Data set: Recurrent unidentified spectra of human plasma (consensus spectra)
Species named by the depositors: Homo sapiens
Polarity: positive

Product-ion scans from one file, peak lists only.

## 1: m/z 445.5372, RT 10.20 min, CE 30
m/z 438.721 -> 50, 438.195 -> 49, 437.694 -> 138, 429.714 -> 103, 424.198 -> 83, 423.696 -> 204, 374.700 -> 40, 374.198 -> 117, 366.183 -> 69, 351.178 -> 63, 346.088 -> 91, 296.993 -> 40, 267.109 -> 83, 266.125 -> 45, 259.117 -> 54, 252.109 -> 93, 249.098 -> 106, 231.170 -> 167, 231.061 -> 346, 229.118 -> 67, 221.103 -> 45, 203.066 -> 484, 201.123 -> 221, 186.059 -> 68, 185.055 -> 994, 167.045 -> 61, 159.076 -> 93, 143.045 -> 107, 132.102 -> 78, 110.071 -> 794, 98.023 -> 59, 88.039 -> 991, 86.096 -> 441, 73.084 -> 40, 72.080 -> 1000, 70.028 -> 75.

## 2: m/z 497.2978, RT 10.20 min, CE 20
m/z 497.297 -> 1000, 474.303 -> 17, 468.909 -> 13, 423.764 -> 11, 351.231 -> 14, 350.730 -> 116, 350.229 -> 349, 296.147 -> 21, 295.144 -> 153, 268.152 -> 36, 267.149 -> 252, 226.155 -> 21, 184.073 -> 16, 120.080 -> 57, 104.106 -> 12.

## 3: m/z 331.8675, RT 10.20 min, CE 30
m/z 308.900 -> 61, 267.149 -> 42, 254.888 -> 25, 248.900 -> 21, 226.155 -> 22, 135.003 -> 103, 129.102 -> 135, 121.084 -> 77, 120.081 -> 1000, 103.054 -> 21, 84.081 -> 49, 72.081 -> 30, 70.065 -> 366.

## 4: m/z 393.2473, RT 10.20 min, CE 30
m/z 393.247 -> 1000.

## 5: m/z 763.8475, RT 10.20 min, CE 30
m/z 486.183 -> 125, 416.149 -> 67, 415.146 -> 486, 413.193 -> 53, 397.136 -> 35, 387.151 -> 41, 345.112 -> 69, 344.109 -> 622, 329.145 -> 21, 326.098 -> 40, 316.114 -> 80, 310.151 -> 166, 298.103 -> 47, 292.140 -> 79, 271.140 -> 36, 266.125 -> 27, 249.098 -> 32, 248.114 -> 20, 245.077 -> 104, 235.119 -> 49, 229.082 -> 184, 227.066 -> 35, 200.103 -> 50, 187.071 -> 29, 174.095 -> 61, 173.092 -> 1000, 130.050 -> 66, 129.102 -> 43, 120.080 -> 38, 111.074 -> 28, 110.071 -> 712, 102.055 -> 103, 101.071 -> 66, 100.039 -> 136, 84.044 -> 46, 70.065 -> 225.

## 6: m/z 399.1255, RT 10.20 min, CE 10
m/z 399.125 -> 1000, 357.204 -> 7, 223.093 -> 41.

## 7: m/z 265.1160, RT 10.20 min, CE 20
m/z 265.116 -> 1000, 255.919 -> 29, 247.242 -> 25, 242.907 -> 33, 242.033 -> 16, 241.996 -> 24, 241.918 -> 110, 241.901 -> 38, 241.876 -> 47, 237.908 -> 127, 236.966 -> 19, 223.999 -> 17, 223.919 -> 26, 223.907 -> 17, 219.054 -> 47, 219.017 -> 20, 218.912 -> 57, 210.036 -> 53, 201.043 -> 42, 201.031 -> 24, 201.007 -> 18, 197.928 -> 25, 182.902 -> 61, 177.967 -> 18, 176.971 -> 18, 169.932 -> 87, 152.031 -> 274, 135.002 -> 172, 133.085 -> 18, 109.100 -> 17, 95.085 -> 22, 89.059 -> 98, 84.959 -> 23, 81.069 -> 19, 72.080 -> 23, 58.064 -> 55.

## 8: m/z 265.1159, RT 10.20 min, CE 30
m/z 265.118 -> 242, 241.901 -> 113, 241.876 -> 227, 237.908 -> 365, 226.893 -> 293, 223.919 -> 133, 219.054 -> 272, 218.911 -> 130, 201.043 -> 190, 193.918 -> 219, 182.902 -> 409, 182.838 -> 177, 176.971 -> 113, 175.908 -> 203, 169.932 -> 1000, 162.127 -> 144, 152.031 -> 663, 135.116 -> 111, 135.002 -> 527, 121.101 -> 150, 120.980 -> 129, 109.100 -> 127, 102.969 -> 188, 97.100 -> 125, 95.085 -> 247, 89.059 -> 262, 84.959 -> 602, 83.085 -> 152, 81.069 -> 222, 72.080 -> 247, 69.069 -> 215, 67.053 -> 117, 58.064 -> 415, 57.069 -> 147, 56.964 -> 199, 55.933 -> 174.

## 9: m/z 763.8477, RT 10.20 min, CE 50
m/z 415.146 -> 88, 344.108 -> 425, 326.098 -> 61, 316.114 -> 88, 298.103 -> 79, 274.129 -> 82, 258.160 -> 64, 252.098 -> 93, 249.098 -> 119, 245.077 -> 268, 240.134 -> 168, 235.119 -> 90, 229.082 -> 393, 227.066 -> 263, 221.103 -> 115, 200.103 -> 171, 199.071 -> 125, 187.071 -> 112, 183.076 -> 99, 181.061 -> 76, 176.118 -> 182, 173.092 -> 522, 159.076 -> 96, 155.081 -> 91, 130.050 -> 303, 129.102 -> 533, 120.080 -> 128, 110.071 -> 1000, 102.055 -> 865, 101.071 -> 128, 100.039 -> 660, 84.080 -> 349, 84.044 -> 517, 83.060 -> 81, 72.044 -> 81, 70.065 -> 782.

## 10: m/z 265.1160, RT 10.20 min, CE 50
m/z 208.927 -> 125, 190.917 -> 78, 182.902 -> 142, 182.839 -> 257, 180.888 -> 96, 169.932 -> 317, 165.923 -> 178, 158.012 -> 84, 154.907 -> 137, 147.912 -> 94, 146.996 -> 75, 134.996 -> 76, 131.974 -> 96, 129.902 -> 79, 120.980 -> 172, 116.985 -> 74, 114.971 -> 107, 102.969 -> 285, 95.085 -> 133, 93.069 -> 134, 91.053 -> 248, 90.947 -> 143, 84.959 -> 951, 84.044 -> 100, 82.064 -> 110, 81.069 -> 191, 79.053 -> 146, 72.080 -> 120, 70.064 -> 87, 69.069 -> 184, 67.053 -> 200, 58.064 -> 281, 57.069 -> 132, 56.964 -> 1000, 55.933 -> 689, 55.053 -> 266.

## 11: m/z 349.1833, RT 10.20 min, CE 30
m/z 349.183 -> 1000.

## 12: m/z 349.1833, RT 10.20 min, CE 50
m/z 349.183 -> 1000, 274.905 -> 17, 258.865 -> 9, 218.949 -> 21, 210.921 -> 11, 194.949 -> 14, 176.938 -> 23, 168.102 -> 7, 154.969 -> 51, 146.996 -> 12, 134.997 -> 11, 129.102 -> 26, 120.980 -> 14, 120.081 -> 51, 115.086 -> 10, 102.970 -> 13, 95.085 -> 19, 91.054 -> 7, 86.096 -> 46, 84.960 -> 77, 84.081 -> 148, 82.945 -> 18, 82.065 -> 7, 81.070 -> 21, 80.948 -> 23, 79.054 -> 13, 72.081 -> 35, 70.065 -> 338, 69.070 -> 14, 67.054 -> 18, 64.977 -> 11, 62.982 -> 30, 60.044 -> 17, 57.070 -> 9, 56.965 -> 80, 55.054 -> 22.
